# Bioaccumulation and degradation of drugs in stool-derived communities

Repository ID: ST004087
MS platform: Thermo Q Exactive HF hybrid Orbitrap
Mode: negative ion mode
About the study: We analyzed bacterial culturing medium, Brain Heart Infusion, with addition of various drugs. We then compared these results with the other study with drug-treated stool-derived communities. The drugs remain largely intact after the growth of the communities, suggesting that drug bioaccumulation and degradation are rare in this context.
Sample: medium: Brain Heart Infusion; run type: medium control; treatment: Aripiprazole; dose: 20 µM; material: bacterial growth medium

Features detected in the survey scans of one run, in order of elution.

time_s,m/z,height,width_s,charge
178,206.067,1.4e5,3,-
178,260.089,1.4e6,6,1
178,243.062,1.2e6,2,-
178,211.083,1.1e6,2,1
178,215.067,1.0e6,3,-
178,171.041,9.0e5,2,-
178,116.928,8.8e5,11,-
178,287.173,8.2e5,2,-
178,290.100,7.3e5,3,-
178,388.147,7.3e5,2,-
178,195.051,6.6e5,4,-
178,325.162,6.4e5,2,-
178,115.920,6.2e5,10,-
178,280.104,6.0e5,3,-
178,320.110,5.7e5,3,-
178,100.933,5.5e5,10,-
178,406.220,5.5e5,3,-
178,153.148,5.2e5,2,-
178,236.077,5.0e5,4,-
178,189.051,4.7e5,5,-
178,359.194,4.6e5,3,-
178,331.126,3.7e5,3,-
178,382.174,3.6e5,2,-
178,305.018,2.9e5,2,-
178,326.147,2.6e5,2,-
178,388.221,2.6e5,1,-
178,276.084,2.6e5,5,-
178,146.095,2.5e5,2,-
178,485.201,2.5e5,2,-
178,340.163,2.4e5,2,-
178,420.235,2.3e5,2,-
178,248.089,2.1e5,2,-
178,247.130,2.1e5,2,-
178,432.247,2.0e5,2,-
178,296.137,2.0e5,2,-
178,135.029,1.8e5,3,-
178,416.215,1.8e5,3,-
178,349.137,1.8e5,2,-
178,132.923,1.7e5,3,-
178,408.199,1.7e5,2,-
178,370.210,1.7e5,1,-
178,507.267,1.4e5,2,-
178,316.532,1.4e5,2,-
178,439.195,1.4e5,2,-
178,460.224,6.0e5,2,-
178,337.126,6.0e5,3,-
178,361.137,5.4e5,3,-
178,492.294,4.6e5,2,1
178,245.089,3.3e5,2,-
178,318.095,3.1e5,2,-
178,390.116,2.6e5,2,-
178,317.183,2.5e5,3,-
178,444.174,2.5e5,2,-
178,395.131,2.5e5,3,-
178,479.200,2.4e5,2,-
178,357.104,2.3e5,2,-
178,391.148,2.0e5,3,-
178,428.226,1.7e5,2,-
178,378.152,1.6e5,2,-
178,432.174,1.6e5,3,-
178,815.297,1.5e5,3,-
178,517.263,1.3e5,2,-
179,283.105,1.4e6,2,1
179,348.105,6.6e5,3,-
179,497.102,4.2e5,2,-
179,365.120,3.0e5,2,-
179,316.115,2.7e5,3,-
179,403.147,1.8e5,3,-
179,314.055,1.5e5,2,-
179,445.242,1.5e5,2,-
179,314.112,1.4e5,2,-
179,418.158,1.3e5,3,-
179,294.083,1.1e6,3,1
179,282.121,1.1e6,3,1
179,491.164,1.0e6,3,1
179,519.158,4.0e5,2,-
179,229.046,4.0e5,3,-
179,532.238,2.6e5,3,-
179,312.132,2.1e5,3,-
179,306.094,1.7e5,2,-
179,520.750,1.4e5,2,2
180,245.126,1.1e6,2,1
180,274.152,6.5e5,2,1
180,345.178,4.9e5,2,1
180,242.078,3.3e5,2,-
180,462.185,2.9e5,3,1
180,490.180,2.2e5,2,-
180,540.172,1.9e5,2,-
180,681.179,1.8e5,2,-
180,201.051,5.5e5,3,-
180,317.147,4.8e5,3,-
180,217.119,3.2e5,6,-
180,224.068,3.2e5,3,-
180,404.143,3.1e5,3,-
180,660.809,2.2e5,3,2
180,414.284,1.8e5,3,-
180,386.278,1.5e5,4,-
180,704.240,1.5e5,2,-
180,224.023,1.4e5,3,-
181,302.147,7.6e5,2,1
181,190.969,6.9e5,2,1
181,230.126,6.5e5,3,1
181,268.105,3.8e5,2,-
181,304.526,3.0e5,2,-
181,374.132,3.0e5,3,-
181,521.739,2.7e5,3,2
181,161.093,2.2e5,3,-
181,361.045,2.0e5,2,-
181,610.060,1.5e5,2,-
181,191.006,1.3e5,16,-
181,335.158,6.6e5,3,1
181,303.168,2.7e5,3,-
181,652.344,2.1e5,3,1
181,359.169,2.1e5,3,-
181,228.063,1.7e5,2,-
181,513.124,1.6e5,2,-
181,487.211,1.4e5,3,2
181,269.089,6.9e5,3,1
181,301.163,6.9e5,2,1
181,260.137,5.9e5,2,1
181,273.157,5.1e5,3,1
181,324.529,4.6e5,3,2
181,203.103,4.1e5,3,-
181,620.218,1.5e5,2,-
181,191.003,1.3e5,9,-
182,549.217,1.4e6,2,1
182,190.974,5.8e5,2,-
182,288.132,4.3e5,2,-
182,395.242,4.2e5,3,1
182,589.280,3.2e5,2,2
182,191.009,2.8e5,19,-
182,184.001,2.5e5,3,-
182,287.148,2.4e5,3,-
182,616.296,1.8e5,2,-
182,569.684,1.6e5,3,2
182,477.148,1.3e5,4,-
182,259.141,8.0e5,3,1
182,402.200,7.3e5,2,1
182,333.060,7.1e5,2,1
182,405.127,1.5e5,5,-
183,116.071,1.1e6,4,-
183,515.320,4.1e5,2,1
183,361.173,3.4e5,2,-
183,389.168,2.4e5,3,-
183,360.189,1.9e5,2,-
183,307.151,1.4e6,4,1
183,621.201,6.0e5,2,1
183,549.181,5.8e5,2,1
183,388.184,3.0e5,2,-
183,492.159,2.5e5,2,-
183,606.075,1.9e5,2,-
183,564.180,1.7e5,2,-
184,347.157,5.4e5,2,-
184,578.689,4.9e5,3,2
184,324.037,3.0e5,2,2
184,375.152,2.5e5,2,-
184,338.067,1.9e5,2,-
184,458.078,1.6e5,2,2
184,344.040,3.5e5,2,-
184,195.859,1.9e5,2,-
184,113.936,8.9e5,2,-
184,79.956,1.8e5,2,-
185,210.904,1.2e6,2,-
185,196.923,1.2e6,2,-
185,282.157,5.8e5,4,1
185,288.987,4.4e5,2,-
185,97.959,4.1e5,2,-
185,87.008,3.4e5,6,-
185,196.885,2.5e5,2,-
185,216.909,2.5e5,2,-
185,164.934,1.4e5,2,-
185,158.978,1.1e6,3,1
185,356.990,2.9e5,2,-
186,259.023,6.2e5,3,-
186,421.076,4.5e5,3,-
186,350.103,4.9e5,3,1
186,273.193,4.5e5,3,1
186,301.199,3.4e5,3,-
186,618.673,3.1e5,3,2
186,458.030,1.7e5,2,-
186,96.969,1.3e6,1,-
187,457.539,2.3e5,3,-
187,530.295,1.7e5,2,1
187,489.056,1.5e5,3,2
188,477.541,3.1e5,2,2
188,477.050,3.7e5,2,1
189,96.959,9.4e5,3,-
189,89.024,4.3e5,2,-
189,111.008,1.3e6,2,-
189,497.053,1.9e5,3,2
190,116.928,7.5e5,3,-
190,102.948,1.4e5,31,-
190,118.050,7.5e5,5,-
190,191.029,2.9e5,6,-
191,190.969,6.8e5,4,1
191,133.013,5.8e5,5,-
191,191.072,1.7e5,3,-
191,486.055,1.3e5,2,-
191,116.071,1.2e6,13,-
191,191.066,6.7e5,3,-
191,146.938,7.5e5,7,-
191,191.011,2.4e5,5,-
191,111.008,1.5e6,8,-
191,118.050,6.1e5,3,-
191,190.973,6.0e5,3,1
192,87.008,3.9e5,2,-
192,191.029,2.7e5,5,-
192,116.928,8.9e5,2,-
193,61.987,3.6e5,4,-
193,191.031,2.4e5,3,-
193,232.931,1.4e5,22,-
194,116.928,9.1e5,2,-
194,96.969,1.4e6,3,-
195,191.070,3.6e5,3,-
195,119.034,2.6e5,34,1
195,187.941,3.0e5,21,-
195,87.008,2.8e5,4,-
196,68.995,6.7e5,2,-
196,113.006,1.6e5,3,-
197,174.956,1.5e6,15,1
197,96.969,1.4e6,2,-
197,116.928,1.1e6,4,-
197,231.932,1.4e6,21,-
197,293.049,1.4e5,23,-
197,118.050,5.5e5,6,-
198,116.928,1.1e6,1,-
200,87.008,2.5e5,4,-
200,115.920,3.3e5,2,-
200,68.995,8.3e5,1,-
201,96.969,1.3e6,1,-
201,242.944,1.4e5,20,-
202,118.050,5.6e5,2,-
202,190.969,2.7e5,2,-
202,191.065,2.5e5,2,-
202,111.008,5.9e5,2,-
202,115.920,3.9e5,3,-
202,289.937,1.9e5,22,-
203,116.928,1.4e6,3,-
203,180.973,3.2e5,33,-
204,96.969,1.2e6,2,-
204,116.071,1.1e6,6,-
204,87.008,2.4e5,14,-
205,118.050,4.8e5,4,-
205,190.970,2.8e5,6,-
205,104.034,2.2e5,16,-
207,68.995,9.7e5,8,-
207,61.987,7.5e5,15,-
207,100.933,7.4e5,5,-
207,124.040,2.6e5,38,-
207,113.988,2.1e5,40,-
208,312.927,1.3e5,28,-
208,116.071,1.1e6,2,-
209,100.933,9.3e5,1,-
209,118.050,5.4e5,13,-
209,191.069,2.1e5,3,-
209,190.973,1.9e5,3,-
209,96.969,1.2e6,1,-
210,68.995,9.4e5,12,-
210,273.943,1.7e5,29,-
210,100.933,1.1e6,1,-
211,96.969,1.2e6,3,-
211,173.926,5.1e5,45,-
211,196.894,3.1e5,39,-
211,99.925,3.1e5,24,-
214,144.923,9.3e5,7,-
214,111.008,2.9e5,3,-
214,129.936,1.5e5,43,-
214,115.920,1.5e6,5,-
214,100.933,1.5e6,4,-
214,96.969,1.2e6,8,-
214,164.956,3.1e5,37,-
215,113.007,2.0e5,7,-
215,118.923,2.4e5,20,-
215,144.923,1.1e6,7,-
215,134.894,5.0e5,13,-
215,117.928,4.0e5,21,-
215,111.008,2.4e5,1,-
217,111.008,2.3e5,2,-
218,115.920,1.5e6,2,-
219,111.008,2.2e5,4,-
220,146.965,7.1e5,22,-
221,61.987,8.5e5,12,-
221,118.050,4.6e5,2,-
221,113.007,1.8e5,6,-
221,112.962,1.7e5,3,-
222,111.008,1.8e5,6,-
223,144.923,8.1e5,4,-
223,61.987,8.8e5,2,-
223,112.963,1.8e5,6,-
224,115.920,1.2e6,3,-
224,96.969,9.2e5,2,-
225,61.987,8.4e5,2,-
225,197.963,5.4e5,22,-
225,102.956,1.3e5,15,-
225,112.964,1.4e5,3,-
226,248.960,2.2e5,20,-
226,299.919,2.1e5,27,-
227,100.933,1.4e6,2,-
227,61.987,8.4e5,2,-
227,113.006,1.5e5,2,-
227,115.920,1.5e6,4,-
227,144.923,9.3e5,2,-
227,129.975,1.7e5,18,-
